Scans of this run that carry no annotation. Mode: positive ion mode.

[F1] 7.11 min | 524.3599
{"peaks": [[133.085, 13], [377.213, 11], [406.246, 14], [512.871, 53], [513.370, 43], [513.869, 16], [515.349, 49], [515.847, 20], [521.210, 22], [521.381, 100], [521.884, 45], [522.215, 9], [522.387, 26], [524.362, 92]]}

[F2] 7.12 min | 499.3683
{"peaks": [[133.085, 9], [177.090, 13], [177.108, 8], [221.135, 5], [377.213, 7], [393.247, 6], [395.224, 6], [482.347, 9], [490.858, 89], [491.359, 63], [491.861, 24], [493.335, 26], [493.835, 18], [499.371, 100]]}

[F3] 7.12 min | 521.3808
{"peaks": [[102.066, 8], [124.078, 9], [133.083, 12], [139.148, 8], [177.091, 10], [177.109, 20], [512.868, 64], [513.371, 48], [513.881, 18], [514.371, 12], [515.349, 12], [515.847, 23], [516.345, 13], [521.382, 100]]}

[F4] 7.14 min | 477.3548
{"peaks": [[133.085, 10], [254.140, 7], [362.218, 12], [370.736, 6], [373.211, 6], [373.705, 6], [468.844, 86], [469.346, 52], [469.847, 26], [470.350, 8], [471.321, 57], [471.825, 33], [472.325, 11], [477.356, 100]]}

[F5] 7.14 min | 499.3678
{"peaks": [[133.083, 20], [177.088, 30], [188.101, 10], [254.143, 9], [339.705, 8], [384.233, 10], [395.228, 9], [482.375, 10], [490.859, 53], [491.353, 34], [492.360, 10], [493.329, 14], [493.840, 9], [499.371, 100]]}

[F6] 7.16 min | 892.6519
{"peaks": [[111.119, 2], [117.091, 2], [133.085, 5], [175.098, 2], [278.107, 2], [336.138, 2], [353.209, 2], [453.310, 3], [639.256, 2], [875.630, 8], [876.631, 4], [877.623, 2], [889.559, 2], [892.654, 100]]}

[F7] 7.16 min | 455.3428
{"peaks": [[133.085, 12], [325.286, 18], [340.207, 14], [348.720, 11], [351.197, 13], [377.211, 7], [438.311, 17], [446.831, 100], [447.330, 43], [447.832, 25], [448.335, 10], [449.307, 57], [449.810, 31], [455.347, 54]]}

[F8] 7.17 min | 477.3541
{"peaks": [[221.143, 12], [254.137, 10], [261.172, 8], [327.777, 9], [347.166, 9], [370.736, 12], [393.796, 14], [447.334, 12], [468.845, 100], [469.340, 30], [469.846, 19], [471.322, 41], [471.822, 20], [477.358, 41]]}

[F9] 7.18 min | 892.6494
{"peaks": [[133.083, 4], [153.019, 4], [179.082, 3], [257.184, 4], [259.078, 3], [329.158, 3], [397.237, 3], [449.285, 3], [873.468, 4], [875.644, 5], [876.606, 6], [876.648, 4], [877.650, 6], [892.655, 100]]}

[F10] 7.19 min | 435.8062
{"peaks": [[199.146, 10], [329.186, 29], [329.690, 10], [377.213, 10], [417.333, 12], [424.819, 27], [425.315, 34], [425.820, 14], [427.294, 100], [427.796, 27], [428.290, 10], [433.330, 11], [433.838, 9], [435.806, 35]]}

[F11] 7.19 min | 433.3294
{"peaks": [[111.117, 18], [151.100, 17], [221.135, 20], [232.124, 22], [285.277, 20], [318.193, 18], [329.184, 30], [416.810, 26], [424.817, 80], [425.314, 63], [425.819, 18], [427.294, 100], [427.798, 33], [433.331, 50]]}

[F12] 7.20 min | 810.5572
{"peaks": [[111.042, 2], [133.082, 4], [177.090, 5], [178.113, 2], [234.149, 2], [365.131, 3], [373.105, 3], [401.216, 3], [601.337, 3], [806.606, 7], [807.338, 3], [807.610, 5], [808.608, 3], [810.562, 100]]}

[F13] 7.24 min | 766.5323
{"peaks": [[137.099, 6], [151.112, 5], [190.116, 6], [262.256, 7], [337.121, 5], [365.134, 5], [397.370, 5], [449.306, 16], [450.305, 10], [470.283, 5], [752.597, 6], [762.580, 15], [764.589, 6], [766.535, 100]]}

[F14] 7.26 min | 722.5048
{"peaks": [[142.071, 6], [184.087, 5], [208.094, 5], [283.259, 8], [337.099, 6], [365.132, 5], [381.113, 8], [618.758, 5], [707.486, 5], [719.560, 11], [720.425, 6], [720.481, 7], [720.549, 5], [722.510, 100]]}

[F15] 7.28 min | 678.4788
{"peaks": [[252.177, 2], [302.174, 2], [337.103, 53], [338.108, 12], [339.104, 4], [363.316, 2], [365.031, 4], [365.134, 100], [366.139, 17], [367.138, 5], [674.549, 4], [675.444, 2], [675.535, 5], [678.481, 47]]}

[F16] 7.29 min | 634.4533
{"peaks": [[109.120, 5], [137.130, 5], [149.131, 5], [270.249, 5], [273.159, 5], [337.103, 8], [338.113, 5], [339.127, 6], [385.218, 5], [618.577, 5], [631.494, 11], [632.260, 6], [632.876, 5], [634.456, 100]]}

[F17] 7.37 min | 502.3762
{"peaks": [[105.061, 38], [115.963, 27], [129.052, 32], [143.073, 32], [159.116, 52], [177.108, 27], [188.103, 30], [241.208, 45], [265.178, 34], [295.202, 30], [418.283, 30], [435.237, 32], [484.379, 29], [502.375, 100]]}

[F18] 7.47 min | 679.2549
{"peaks": [[138.977, 3], [180.888, 3], [263.174, 3], [301.220, 3], [329.230, 3], [337.104, 56], [338.104, 12], [339.111, 4], [347.159, 3], [364.245, 3], [365.135, 100], [366.136, 38], [367.145, 5], [457.341, 5]]}

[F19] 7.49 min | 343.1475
{"peaks": [[93.072, 4], [105.032, 44], [151.109, 4], [157.094, 3], [163.074, 100], [164.075, 18], [165.080, 3], [209.061, 5], [243.092, 4], [305.302, 4], [312.188, 4], [325.267, 9], [327.070, 5], [341.296, 4]]}

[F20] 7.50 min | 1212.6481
{"peaks": [[111.040, 11], [177.089, 41], [183.093, 13], [201.112, 45], [255.158, 22], [273.169, 11], [377.194, 27], [383.202, 11], [401.215, 31], [402.221, 11], [641.308, 11], [799.390, 10], [895.460, 10], [1212.654, 100]]}

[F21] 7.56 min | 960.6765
{"peaks": [[136.086, 7], [189.163, 7], [192.114, 8], [275.224, 7], [309.277, 61], [310.283, 14], [354.304, 7], [383.667, 7], [485.284, 7], [559.371, 7], [928.441, 7], [943.656, 10], [944.666, 8], [960.683, 100]]}

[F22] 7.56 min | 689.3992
{"peaks": [[117.092, 6], [151.109, 7], [337.099, 8], [347.254, 11], [348.251, 9], [365.135, 100], [366.137, 28], [367.145, 8], [422.674, 6], [435.353, 6], [571.419, 25], [572.412, 9], [589.426, 10], [590.424, 12]]}

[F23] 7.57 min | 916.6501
{"peaks": [[105.033, 9], [177.091, 14], [229.920, 9], [250.911, 8], [309.277, 42], [310.279, 19], [321.929, 14], [563.969, 10], [565.966, 16], [655.965, 9], [677.978, 31], [789.989, 22], [899.630, 9], [916.656, 100]]}

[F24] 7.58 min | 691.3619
{"peaks": [[233.070, 8], [283.107, 9], [283.190, 6], [347.252, 17], [365.134, 100], [366.139, 18], [367.108, 6], [547.287, 7], [571.417, 12], [572.419, 12], [573.422, 6], [611.499, 6], [688.449, 8], [691.365, 69]]}

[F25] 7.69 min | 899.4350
{"peaks": [[105.100, 17], [106.104, 7], [111.112, 11], [112.120, 5], [177.202, 100], [178.207, 10], [183.216, 6], [377.434, 38], [378.436, 18], [577.666, 42], [578.667, 13], [705.794, 5], [777.890, 11], [778.896, 6]]}

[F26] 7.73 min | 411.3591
{"peaks": [[145.102, 4], [158.152, 4], [161.094, 4], [177.090, 12], [195.121, 4], [197.128, 4], [201.166, 4], [219.073, 4], [273.168, 5], [396.416, 21], [397.436, 4], [409.269, 4], [409.342, 4], [411.361, 100]]}

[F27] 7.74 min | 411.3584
{"peaks": [[92.059, 5], [95.049, 4], [98.016, 4], [107.049, 6], [119.084, 6], [121.101, 7], [142.076, 5], [147.082, 5], [177.087, 12], [203.184, 4], [273.169, 4], [340.226, 6], [396.421, 20], [411.360, 100]]}

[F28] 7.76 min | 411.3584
{"peaks": [[95.084, 3], [105.063, 2], [107.049, 2], [107.083, 2], [117.069, 2], [148.087, 3], [148.123, 2], [157.097, 3], [161.129, 2], [177.089, 5], [322.209, 2], [393.348, 3], [396.421, 11], [411.361, 100]]}

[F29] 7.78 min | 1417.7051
{"peaks": [[177.090, 3], [201.109, 6], [202.109, 2], [378.193, 2], [401.217, 3], [402.215, 6], [474.272, 2], [501.202, 2], [841.423, 2], [1412.737, 3], [1413.741, 4], [1414.786, 2], [1415.780, 3], [1417.707, 100]]}

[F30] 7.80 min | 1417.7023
{"peaks": [[165.088, 7], [201.113, 7], [202.112, 11], [225.129, 6], [309.139, 8], [402.224, 8], [548.860, 7], [694.692, 8], [817.958, 8], [904.493, 8], [1095.583, 7], [1362.687, 6], [1413.740, 6], [1417.715, 100]]}

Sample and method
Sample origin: Homo sapiens
Mass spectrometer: maXis
Material: skin swab
Dataset: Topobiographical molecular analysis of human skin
